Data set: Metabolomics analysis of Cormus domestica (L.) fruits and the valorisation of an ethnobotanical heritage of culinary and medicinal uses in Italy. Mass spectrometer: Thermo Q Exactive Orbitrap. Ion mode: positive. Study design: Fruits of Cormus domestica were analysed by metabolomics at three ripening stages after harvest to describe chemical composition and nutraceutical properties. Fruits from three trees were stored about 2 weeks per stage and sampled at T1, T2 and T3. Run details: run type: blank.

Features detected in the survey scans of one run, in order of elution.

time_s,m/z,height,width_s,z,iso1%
486,141.958,1.3e6,3,-,-
486,239.164,1.3e6,3,1,15
486,271.167,3.3e5,3,-,-
486,245.151,2.1e6,5,1,18
486,205.158,7.3e5,3,-,-
486,183.080,6.6e5,3,-,-
486,214.180,4.1e5,4,-,-
487,347.030,3.0e5,2,-,-
487,317.136,3.3e5,2,-,-
488,325.162,4.4e5,5,-,-
488,291.156,2.0e6,3,1,16
488,141.958,1.4e6,2,-,-
488,251.164,8.0e5,3,-,-
488,269.174,1.4e6,3,1,17
488,184.169,3.0e5,7,-,-
489,139.054,1.2e6,292,-,-
489,235.130,6.0e5,6,-,-
489,149.096,3.6e5,7,-,-
489,149.018,3.1e5,7,-,-
490,319.151,2.4e6,3,1,17
490,297.169,2.4e6,3,1,18
490,195.138,4.7e5,5,-,-
490,223.167,4.7e5,7,-,-
490,330.167,1.9e6,3,1,18
490,308.185,1.8e6,3,1,20
490,397.183,3.3e5,2,-,-
490,346.141,2.8e5,2,-,-
490,167.049,3.0e5,225,-,-
491,183.174,2.8e5,16,-,-
491,167.143,4.8e5,24,-,-
492,259.190,3.8e5,5,-,-
492,177.127,3.1e5,15,-,-
492,249.206,1.8e6,4,1,14
493,193.119,9.0e5,3,-,-
493,352.984,4.5e5,4,-,-
493,283.151,3.1e5,5,-,-
493,348.990,1.8e6,3,-,-
493,350.987,1.6e6,3,-,-
493,141.958,1.5e6,9,-,-
493,329.005,1.2e6,3,-,-
493,263.056,5.7e5,16,-,-
493,213.185,5.2e5,10,-,-
493,130.965,4.8e5,18,-,-
493,331.002,3.9e5,3,-,-
493,149.018,2.8e5,3,-,-
494,327.008,1.2e6,3,-,-
494,171.138,1.1e6,5,-,-
494,149.023,7.9e5,12,-,-
495,233.174,9.0e5,3,-,-
496,237.146,2.3e6,3,1,14
496,149.023,1.1e6,8,-,-
496,277.143,1.0e6,3,-,-
496,215.164,9.4e5,4,-,-
496,223.063,3.4e5,23,-,-
496,333.109,3.0e5,2,-,-
496,181.158,3.0e5,19,-,-
497,172.169,2.6e6,4,1,10
497,291.156,1.1e6,5,-,-
497,194.151,9.5e5,3,-,-
497,149.018,3.5e5,4,-,-
497,293.136,3.5e5,5,-,-
497,249.109,2.8e5,4,-,-
498,163.039,1.5e6,5,-,-
499,249.182,2.2e6,3,1,17
499,253.180,2.5e6,3,1,17
499,235.169,9.7e5,4,-,-
499,270.206,5.1e5,3,-,-
499,193.159,2.8e5,13,-,-
499,211.130,2.8e5,3,-,-
499,130.965,5.3e5,5,-,-
499,315.120,4.3e5,3,-,-
499,141.958,1.8e6,8,-,-
499,263.125,1.7e6,3,-,-
499,181.122,8.5e5,4,-,-
499,209.154,5.1e5,4,-,-
499,207.135,4.6e5,4,-,-
500,305.149,3.0e5,3,-,-
500,223.168,3.2e5,7,-,-
500,276.229,2.7e5,5,-,-
501,130.965,4.8e5,5,-,-
501,292.043,3.3e5,2,-,-
501,250.118,9.0e5,3,-,-
501,299.183,2.5e6,3,1,16
501,271.169,3.0e5,2,-,-
502,293.151,4.5e5,3,-,-
502,309.167,3.9e5,14,-,-
502,311.184,3.6e5,3,-,-
503,209.190,3.3e5,5,-,-
503,201.148,1.7e6,5,1,14
503,187.133,1.6e6,5,-,-
503,244.227,1.5e6,3,-,-
503,272.258,9.3e5,3,-,-
503,191.179,7.2e5,3,-,-
503,137.096,6.8e5,6,-,-
503,186.149,4.0e5,5,-,-
503,151.148,3.9e5,4,-,-
503,271.130,3.7e5,3,-,-
503,256.227,3.0e5,3,-,-
503,258.243,2.8e5,2,-,-
504,265.156,4.7e5,3,-,-
504,317.136,5.5e5,3,-,-
504,143.036,3.3e5,110,-,-
504,153.055,2.8e5,33,-,-
505,237.184,3.9e5,31,-,-
505,149.018,3.1e5,5,-,-
506,245.174,5.1e5,3,-,-
506,141.958,1.4e6,7,-,-
506,130.965,4.7e5,2,-,-
507,227.164,2.4e6,3,1,13
507,140.068,2.0e6,342,-,-
507,209.153,1.0e6,3,-,-
507,170.096,9.4e5,6,-,-
507,153.127,9.1e5,5,-,-
507,257.151,4.1e5,3,-,-
507,310.199,3.5e5,3,-,-
507,305.172,3.0e5,16,-,-
507,265.120,2.8e5,2,-,-
507,278.173,2.8e5,2,-,-
507,276.049,3.7e5,2,-,-
508,149.132,3.2e5,10,-,-
508,249.109,1.3e6,3,-,-
508,343.209,1.2e6,3,1,20
508,339.177,3.0e5,2,-,-
508,160.005,7.9e5,233,-,-
508,225.146,4.5e5,6,-,-
508,505.334,3.8e5,5,-,-
508,243.195,3.7e5,8,-,-
508,149.018,3.3e5,3,-,-
508,257.114,3.2e5,2,-,-
509,130.965,4.2e5,2,-,-
509,116.981,3.5e5,105,-,-
509,159.016,3.2e5,78,-,-
509,97.040,3.1e5,91,-,-
509,223.168,3.1e5,23,-,-
509,317.172,2.2e6,3,1,21
509,165.055,2.9e5,3,-,-
510,231.159,1.0e6,3,-,-
510,277.179,9.4e5,4,-,-
510,130.965,4.6e5,2,-,-
510,219.135,3.5e5,3,-,-
510,279.099,3.4e5,2,-,-
510,275.123,3.7e5,3,-,-
510,185.042,3.0e5,455,-,-
510,273.182,3.0e5,2,-,-
511,149.018,3.9e5,3,-,-
511,269.172,6.9e5,5,-,-
511,149.023,5.7e5,7,-,-
511,231.135,3.6e5,3,-,-
511,248.162,2.8e5,2,-,-
512,130.965,4.0e5,4,-,-
512,149.018,3.6e5,3,-,-
512,145.122,2.9e5,3,-,-
512,306.264,1.5e6,3,1,17
512,227.161,1.1e6,3,-,-
512,259.167,5.7e5,11,-,-
513,311.219,6.8e5,3,-,-
513,263.162,9.8e5,4,-,-
513,179.143,3.0e5,20,-,-
513,167.070,1.5e6,3,-,-
513,149.018,3.1e5,5,-,-
514,261.182,2.9e5,3,-,-
514,333.167,3.8e5,3,-,-
515,383.199,8.4e5,3,-,-
515,186.185,3.6e5,5,-,-
515,319.175,9.3e5,3,-,-
515,259.130,5.9e5,3,-,-
515,336.201,3.8e5,3,-,-
516,130.965,4.2e5,3,-,-
517,275.162,1.6e6,3,1,16
517,253.180,9.8e5,4,-,-
517,330.167,8.7e5,3,-,-
517,149.023,5.6e5,2,-,-
517,307.188,4.4e5,5,-,-
517,308.185,1.2e6,3,1,16
517,130.965,4.8e5,5,-,-
517,149.060,4.0e5,8,-,-
517,107.960,3.2e5,116,-,-
518,337.104,1.0e6,3,-,-
518,247.167,8.2e5,3,-,-
518,167.071,3.4e5,10,-,-
518,258.279,1.0e6,3,1,25
518,248.185,7.5e5,3,-,-
518,299.183,5.4e5,5,-,-
518,269.115,3.3e5,2,-,-
518,307.150,3.2e5,5,-,-
518,241.029,2.8e5,25,-,-
518,129.127,2.5e6,3,-,-
518,141.958,1.6e6,11,-,-
518,149.018,3.6e5,6,-,-
519,311.183,5.4e5,4,-,-
519,333.158,3.2e5,3,-,-
519,319.151,6.3e5,3,-,-
519,301.132,5.0e5,3,-,-
519,261.182,2.9e5,8,-,-
520,267.156,1.2e6,3,-,-
520,217.180,9.7e5,4,-,-
520,349.198,8.7e5,3,-,-
520,327.216,3.6e5,2,-,-
520,241.107,3.6e5,2,-,-
520,259.190,3.0e5,4,-,-
